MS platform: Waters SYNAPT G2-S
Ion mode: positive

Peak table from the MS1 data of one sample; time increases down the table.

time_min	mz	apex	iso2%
11.44	371.193	6.0e2	-
11.44	365.212	5.6e2	-
11.44	165.986	5.4e2	-
11.44	378.097	5.0e2	-
11.44	824.342	3.3e2	-
11.44	133.969	3.3e2	-
11.47	413.274	5.0e2	-
11.47	223.167	4.2e2	-
11.47	143.975	4.0e2	-
11.47	321.206	2.5e2	-
11.47	170.090	2.5e2	-
11.47	83.078	2.2e2	-
11.47	127.974	1.9e2	-
11.50	427.290	5.7e2	-
11.50	237.183	5.2e2	-
11.50	295.191	5.0e2	-
11.50	752.618	4.0e2	-
11.50	213.181	2.9e2	-
11.54	211.166	6.6e2	-
11.54	100.504	6.3e2	-
11.54	273.167	5.9e2	-
11.54	181.154	4.1e2	-
11.54	131.079	4.0e2	-
11.54	841.323	3.7e2	-
11.54	338.112	3.2e2	-
11.54	273.093	2.9e2	-
11.54	107.079	2.8e2	-
11.54	219.135	2.0e2	-
11.59	137.958	6.2e2	-
11.59	285.184	5.5e2	-
11.59	261.184	4.6e2	-
11.59	681.513	4.3e2	-
11.59	291.193	4.3e2	-
11.59	114.085	4.3e2	-
11.59	279.231	4.2e2	-
11.59	313.908	3.9e2	-
11.59	271.167	3.6e2	-
11.59	251.162	3.5e2	-
11.59	125.076	3.4e2	-
11.59	69.987	2.9e2	-
11.59	122.090	2.9e2	-
11.63	195.171	4.7e2	-
11.63	307.190	3.5e2	-
11.63	140.985	3.3e2	-
11.63	125.966	2.6e2	-
11.63	840.315	2.5e2	-
11.63	355.076	2.3e2	-
11.66	253.215	5.3e2	-
11.66	152.998	2.7e2	-
11.66	152.057	2.5e2	-
11.69	451.183	4.0e2	-
11.69	167.015	3.8e2	-
11.69	193.155	3.8e2	-
11.69	365.209	3.5e2	-
11.69	139.106	3.4e2	-
11.69	286.097	2.7e2	-
11.69	570.439	1.9e2	-
11.73	207.170	5.7e2	-
11.73	218.153	5.4e2	-
11.73	311.201	4.8e2	-
11.73	145.096	3.6e2	-
11.73	251.090	3.6e2	-
11.73	297.094	3.5e2	-
11.76	341.199	6.0e2	-
11.76	414.147	5.7e2	-
11.76	265.179	5.0e2	-
11.76	312.328	3.9e2	-
11.76	429.252	3.7e2	-
11.76	109.963	3.5e2	-
11.76	199.176	3.4e2	-
11.76	157.078	2.8e2	-
11.81	451.287	6.2e2	-
11.81	429.307	5.9e2	-
11.81	147.112	3.4e2	-
11.81	81.063	3.3e2	-
11.81	425.334	2.5e2	-
11.81	147.075	2.4e2	-
11.81	133.080	1.9e2	-
11.85	179.030	5.9e2	-
11.85	195.026	5.7e2	-
11.85	101.951	2.6e2	-
11.88	335.219	4.7e2	-
11.88	319.227	3.3e2	-
11.91	413.225	4.2e2	-
11.91	383.206	3.4e2	-
11.95	570.490	5.4e2	-
11.95	978.430	4.9e2	-
11.95	335.224	4.8e2	-
11.95	363.254	4.8e2	-
11.95	213.144	4.1e2	-
11.95	414.279	3.3e2	-
11.98	823.354	6.4e2	-
11.98	282.278	5.2e2	-
11.98	615.487	3.6e2	-
11.98	351.196	3.4e2	-
12.04	310.312	6.6e2	-
12.04	233.188	6.1e2	-
12.04	77.032	3.8e2	-
12.04	93.063	3.5e2	-
12.04	78.992	3.0e2	-
12.04	370.319	2.5e2	-
12.07	145.950	5.3e2	-
12.07	512.302	3.4e2	-
12.07	250.864	2.6e2	-
12.07	465.253	2.3e2	-
12.10	167.982	3.4e2	-
12.10	172.130	2.7e2	-
12.10	233.076	2.6e2	-
12.10	328.085	2.5e2	-
12.13	123.111	3.6e2	-
12.13	205.192	3.4e2	-
12.13	638.493	2.9e2	-
12.13	556.297	2.6e2	-
12.17	135.075	6.2e2	-
12.17	177.159	3.7e2	-
12.17	295.169	3.2e2	-
12.17	251.200	3.2e2	-
12.17	163.142	2.5e2	-
12.20	181.104	4.5e2	-
12.20	83.079	4.2e2	-
12.20	460.202	3.7e2	-
12.20	465.278	3.2e2	-
12.20	281.103	2.5e2	-
12.26	340.397	6.5e2	-
12.26	174.144	4.1e2	-
12.29	284.236	6.3e2	-
12.29	397.276	4.3e2	-
12.29	356.303	4.1e2	-
12.29	217.882	3.8e2	-
12.29	305.248	2.8e2	-
12.32	601.457	6.8e2	-
12.32	685.496	5.3e2	-
12.32	217.104	5.0e2	-
12.32	279.232	4.9e2	-
12.32	341.196	4.1e2	-
12.32	693.557	3.9e2	-
12.32	119.079	3.1e2	-
12.32	313.160	3.0e2	-
12.36	295.189	5.9e2	-
12.36	237.219	4.7e2	-
12.36	269.284	4.7e2	-
12.36	584.421	4.4e2	-
12.36	235.204	4.0e2	-
12.36	260.184	2.9e2	-
12.36	319.226	2.8e2	-
12.36	337.215	2.6e2	-
12.36	248.860	2.5e2	-
12.36	207.171	2.1e2	-
12.39	114.085	6.2e2	-
12.39	365.210	5.2e2	-
12.39	402.363	5.0e2	-
12.39	97.095	3.6e2	-
12.39	213.887	3.6e2	-
12.39	337.239	3.3e2	-
12.45	431.347	3.4e2	-
12.45	199.176	3.1e2	-
12.48	113.101	2.1e2	-
12.51	427.286	6.3e2	-
12.51	490.221	6.0e2	-
12.51	460.205	4.4e2	-
12.51	355.077	4.0e2	-
12.51	790.613	3.4e2	-
12.51	551.520	3.3e2	-
12.51	698.616	3.3e2	-
12.51	322.181	3.1e2	-
12.55	483.378	4.6e2	-
12.55	573.377	3.8e2	-
12.55	174.144	3.2e2	-
12.55	85.069	2.9e2	-
12.58	535.412	5.2e2	-
12.58	708.594	4.9e2	-
12.58	105.064	4.5e2	-
12.58	327.230	4.1e2	-
12.58	166.092	3.4e2	-
12.58	111.111	3.3e2	-
12.61	551.351	6.7e2	-
12.61	314.220	4.0e2	-
12.61	425.334	4.0e2	-
12.61	485.273	3.3e2	-
12.67	245.225	4.5e2	-
12.67	341.201	3.9e2	-
12.67	281.101	3.6e2	-
12.67	149.128	3.1e2	-
12.67	241.067	2.9e2	-
12.70	363.255	4.8e2	-
12.70	193.156	4.4e2	-
12.70	250.861	3.7e2	-
12.70	95.079	3.4e2	-
12.70	105.027	3.3e2	-
12.70	165.086	3.0e2	-
12.73	824.352	5.4e2	-
12.73	713.361	3.6e2	-
12.73	253.216	3.5e2	-
12.73	522.612	2.9e2	-
12.76	518.904	5.0e2	-
12.76	282.280	4.4e2	-
12.76	327.201	4.1e2	-
12.76	132.050	2.3e2	-
12.79	484.267	6.7e2	-
12.79	245.879	6.4e2	-
12.79	117.953	6.3e2	-
12.79	760.610	6.0e2	-
12.79	321.242	5.1e2	-
12.79	535.267	5.1e2	-
12.83	329.190	4.8e2	-
12.83	565.371	4.7e2	-
12.83	753.352	4.6e2	-
12.83	760.601	4.5e2	-
12.83	591.238	4.4e2	-
12.83	199.178	4.4e2	-
12.83	469.343	4.2e2	-
12.89	78.992	6.3e2	-
12.89	716.578	5.6e2	-
12.89	692.520	5.3e2	-
12.89	469.367	5.1e2	-
12.89	250.176	5.0e2	-
12.89	356.076	3.8e2	-
12.89	841.331	3.5e2	-
12.89	108.049	3.2e2	-
12.92	137.982	5.7e2	-
12.92	371.232	5.1e2	-
12.92	263.236	4.6e2	-
12.92	607.408	3.5e2	-
12.92	675.538	3.4e2	-
12.92	125.085	2.9e2	-
12.95	577.223	5.6e2	-
12.95	191.140	5.6e2	-
12.95	248.862	4.5e2	-
12.95	193.105	4.0e2	-
12.95	220.153	3.4e2	-
12.99	672.538	5.6e2	-
12.99	474.872	4.7e2	-
12.99	677.506	4.4e2	-
12.99	79.990	4.2e2	-
12.99	537.369	4.1e2	-
12.99	443.313	3.8e2	-
13.02	217.102	6.6e2	-
13.02	649.360	5.9e2	-
13.02	113.064	5.6e2	-
13.02	152.096	4.6e2	-
13.02	91.498	4.3e2	-
13.02	718.587	4.0e2	-
13.02	322.182	4.0e2	-
13.02	413.297	3.5e2	-
13.02	216.834	3.3e2	-
13.05	734.571	6.3e2	-
13.05	83.054	6.0e2	-
13.05	399.332	5.9e2	-
13.05	397.276	5.7e2	-
13.05	167.982	4.5e2	-
13.11	150.061	6.6e2	-
13.11	444.341	5.4e2	-
13.11	728.544	4.7e2	-
13.11	530.383	3.5e2	-
13.14	730.591	6.0e2	-
13.14	453.369	5.7e2	-
13.14	138.966	5.5e2	-
13.14	113.053	4.1e2	-
13.18	744.613	5.5e2	-
13.18	88.995	4.5e2	-
13.18	904.734	4.4e2	-
13.18	519.416	3.1e2	-
13.21	305.247	6.5e2	-
13.21	610.203	4.8e2	-
13.21	282.278	4.5e2	-
13.21	860.700	4.2e2	-
13.21	340.362	4.2e2	-
13.21	537.504	4.0e2	-
13.21	126.060	4.0e2	-
13.21	735.567	3.4e2	-
13.24	218.151	6.7e2	-
13.24	745.618	6.3e2	-
13.24	377.333	6.2e2	-
13.24	128.112	6.2e2	-
13.24	686.571	5.8e2	-
13.24	499.351	5.2e2	-
13.24	705.554	4.9e2	-
13.24	421.360	4.4e2	-
13.24	690.558	3.7e2	-
13.30	541.332	6.7e2	-
13.30	656.559	6.5e2	-
13.30	419.322	6.5e2	-
13.30	123.060	6.4e2	-
13.30	181.140	6.3e2	-
13.30	206.100	5.9e2	-
13.30	200.088	5.3e2	-
13.30	597.976	4.7e2	-
13.30	201.109	4.3e2	-
13.30	176.114	3.5e2	-
13.30	308.210	3.4e2	-
13.33	214.250	6.2e2	-
13.33	427.289	4.8e2	-
13.33	197.125	4.7e2	-
13.33	142.978	4.3e2	-
13.33	207.030	3.4e2	-
13.33	105.063	3.3e2	-
13.37	685.462	4.9e2	-
13.37	663.465	4.4e2	-
13.37	205.141	3.8e2	-
13.40	664.466	5.7e2	-
13.40	701.437	5.4e2	-
13.40	172.129	5.2e2	-
13.40	225.110	4.9e2	-
13.40	351.256	4.6e2	-
13.40	205.118	4.5e2	-
13.40	482.380	3.9e2	-
13.43	642.539	4.9e2	-
13.43	295.203	4.2e2	-
13.43	439.352	3.9e2	-
13.43	367.268	3.7e2	-
13.43	789.632	3.5e2	-
13.43	177.124	3.2e2	-
13.47	577.389	5.5e2	-
13.47	85.095	5.1e2	-
13.47	706.531	4.7e2	-
13.47	949.785	4.0e2	-
13.47	245.152	3.9e2	-
13.52	705.540	6.7e2	-
13.52	593.364	6.4e2	-
13.52	81.038	5.8e2	-
13.52	665.566	5.2e2	-
13.52	179.088	4.4e2	-
13.52	117.063	4.1e2	-
13.56	133.080	6.0e2	-
13.56	458.278	5.4e2	-
13.56	459.288	4.4e2	-
13.56	485.395	3.7e2	-
13.56	733.588	3.6e2	-
13.56	391.287	3.5e2	-
13.59	121.070	6.8e2	-
13.59	762.615	5.1e2	-
13.59	219.172	2.9e2	-
13.62	523.487	6.7e2	-
13.62	526.445	6.2e2	-
13.62	537.183	6.2e2	-
13.62	221.149	5.3e2	-
13.62	137.958	5.3e2	-
13.62	787.619	4.4e2	-
13.62	561.247	4.3e2	-
13.62	663.445	4.1e2	-
13.62	383.284	3.4e2	-
13.62	592.239	3.0e2	-
13.66	166.092	5.2e2	-
13.66	200.089	4.9e2	-
13.66	700.584	4.5e2	-
13.66	365.209	4.4e2	-
13.66	749.562	4.2e2	-
13.66	599.461	4.0e2	-
13.66	763.600	3.5e2	-
13.69	169.140	6.0e2	-
13.69	70.058	5.9e2	-
13.69	506.200	5.5e2	-
13.69	397.302	4.0e2	-
13.69	685.603	3.4e2	-
13.75	193.141	6.2e2	-
13.75	154.092	5.8e2	-
13.75	462.423	4.8e2	-
13.75	283.078	4.5e2	-
13.75	139.117	4.0e2	-
13.75	147.074	4.0e2	-
13.78	615.472	6.7e2	-
13.78	176.100	6.0e2	-
13.78	469.342	4.4e2	-
13.78	233.075	3.6e2	-
13.82	281.052	6.7e2	-
13.82	593.370	4.1e2	-
13.82	759.589	3.1e2	-
13.82	687.503	2.9e2	-
13.82	309.185	2.8e2	-
13.85	114.085	6.1e2	-
13.85	284.293	6.1e2	-
13.85	283.264	5.5e2	-
13.85	215.101	5.2e2	-
13.85	661.490	5.1e2	-
13.85	288.217	4.0e2	-
13.85	627.242	3.5e2	-
13.85	273.221	3.3e2	-
13.88	684.603	5.4e2	-
13.88	402.362	4.8e2	-
13.88	397.276	3.9e2	-
13.88	747.605	3.8e2	-
13.88	183.109	3.7e2	-
13.92	220.154	6.4e2	-
13.92	591.239	6.2e2	-
13.92	661.517	5.9e2	-
13.92	649.431	4.7e2	-
13.92	125.083	3.3e2	-
13.92	583.485	2.7e2	-
13.97	174.073	6.3e2	-
13.97	166.129	5.7e2	-
13.97	551.375	5.1e2	-
13.97	68.043	4.6e2	-
13.97	259.190	4.4e2	-
13.97	71.079	3.4e2	-
13.97	777.263	3.3e2	-
14.01	281.050	6.1e2	-
14.01	373.191	6.1e2	-
14.01	125.065	5.7e2	-
14.01	535.268	5.6e2	-
14.01	391.289	5.6e2	-
